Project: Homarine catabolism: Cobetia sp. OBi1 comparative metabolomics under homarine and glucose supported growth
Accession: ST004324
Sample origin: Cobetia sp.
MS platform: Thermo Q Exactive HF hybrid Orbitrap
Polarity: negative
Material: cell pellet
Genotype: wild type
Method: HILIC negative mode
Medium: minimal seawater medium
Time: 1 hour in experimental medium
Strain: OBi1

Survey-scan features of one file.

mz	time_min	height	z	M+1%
185.010	5.13	2.8e4	-	-
141.000	5.15	1.3e5	-	-
474.286	5.15	2.7e4	-	-
61.998	5.16	1.1e5	-	-
99.044	5.16	4.3e4	-	-
148.070	5.18	3.1e4	-	-
161.064	5.19	8.1e4	-	-
212.017	5.19	5.1e4	-	-
61.001	5.21	1.9e5	-	-
130.050	5.21	9.1e4	-	-
94.963	5.21	3.3e4	-	-
96.984	5.22	1.9e5	-	-
148.112	5.24	5.2e4	-	-
94.997	5.24	3.5e4	-	-
185.154	5.24	3.0e4	-	-
95.983	5.25	1.1e5	-	-
225.089	5.27	4.5e4	-	-
119.024	5.27	3.5e4	-	-
215.082	5.27	2.9e4	-	-
120.056	5.28	2.6e5	-	-
68.013	5.28	2.5e5	-	-
121.051	5.28	2.3e5	-	-
76.987	5.28	2.3e5	-	-
133.051	5.28	2.1e5	-	-
136.051	5.28	1.9e5	-	-
99.019	5.28	1.9e5	-	-
82.029	5.28	1.8e5	-	-
130.040	5.28	1.8e5	-	-
131.036	5.28	1.4e5	-	-
118.040	5.28	1.4e5	-	-
150.067	5.28	1.4e5	-	-
171.067	5.28	1.3e5	-	-
186.078	5.28	1.2e5	-	-
97.040	5.28	1.2e5	-	-
96.056	5.28	1.1e5	-	-
88.039	5.28	9.9e4	-	-
69.008	5.28	8.5e4	-	-
108.056	5.28	8.5e4	-	-
116.024	5.28	8.4e4	-	-
146.072	5.28	7.2e4	-	-
172.062	5.28	7.0e4	-	-
149.046	5.28	6.9e4	-	-
200.094	5.28	4.7e4	-	-
129.030	5.28	3.5e4	-	-
93.045	5.28	3.1e4	-	-
216.089	5.28	3.1e4	-	-
158.072	5.28	2.8e4	-	-
146.097	5.30	2.7e4	-	-
110.043	5.31	3.8e4	-	-
97.999	5.33	5.6e4	-	-
285.271	5.33	3.3e4	-	-
248.582	5.33	2.9e4	-	-
159.011	5.34	3.3e4	-	-
90.009	5.36	9.1e4	-	-
89.013	5.36	6.0e4	-	-
185.083	5.36	4.8e4	-	-
187.062	5.36	4.4e4	-	-
203.093	5.36	4.1e4	-	-
120.019	5.36	3.7e4	-	-
133.059	5.36	3.2e4	-	-
92.032	5.36	3.1e4	-	-
227.058	5.37	2.8e4	-	-
143.071	5.39	4.1e4	-	-
123.008	5.39	2.9e4	-	-
144.056	5.40	7.1e4	-	-
174.078	5.40	4.6e4	-	-
93.020	5.40	4.5e4	-	-
191.094	5.40	4.4e4	-	-
183.067	5.40	3.5e4	-	-
204.089	5.40	3.3e4	-	-
152.046	5.40	3.2e4	-	-
164.082	5.40	3.0e4	-	-
177.078	5.43	8.7e4	-	-
173.083	5.43	8.2e4	-	-
189.078	5.43	6.5e4	-	-
198.078	5.43	6.2e4	-	-
162.078	5.43	5.8e4	-	-
119.060	5.43	5.6e4	-	-
123.067	5.43	5.1e4	-	-
61.027	5.43	4.9e4	-	-
148.062	5.43	4.4e4	-	-
133.040	5.43	4.4e4	-	-
190.073	5.43	4.1e4	-	-
135.055	5.43	3.9e4	-	-
202.073	5.43	3.9e4	-	-
146.035	5.43	3.8e4	-	-
84.044	5.43	3.5e4	-	-
158.046	5.43	3.1e4	-	-
138.030	5.43	3.0e4	-	-
123.055	5.45	1.7e5	-	-
148.051	5.45	1.6e5	-	-
110.035	5.45	1.6e5	-	-
134.035	5.45	1.5e5	-	-
163.062	5.45	1.5e5	-	-
76.987	5.45	1.4e5	-	-
122.035	5.45	1.2e5	-	-
147.067	5.45	1.2e5	-	-
107.024	5.45	1.1e5	-	-
157.051	5.45	1.1e5	-	-
159.067	5.45	1.0e5	-	-
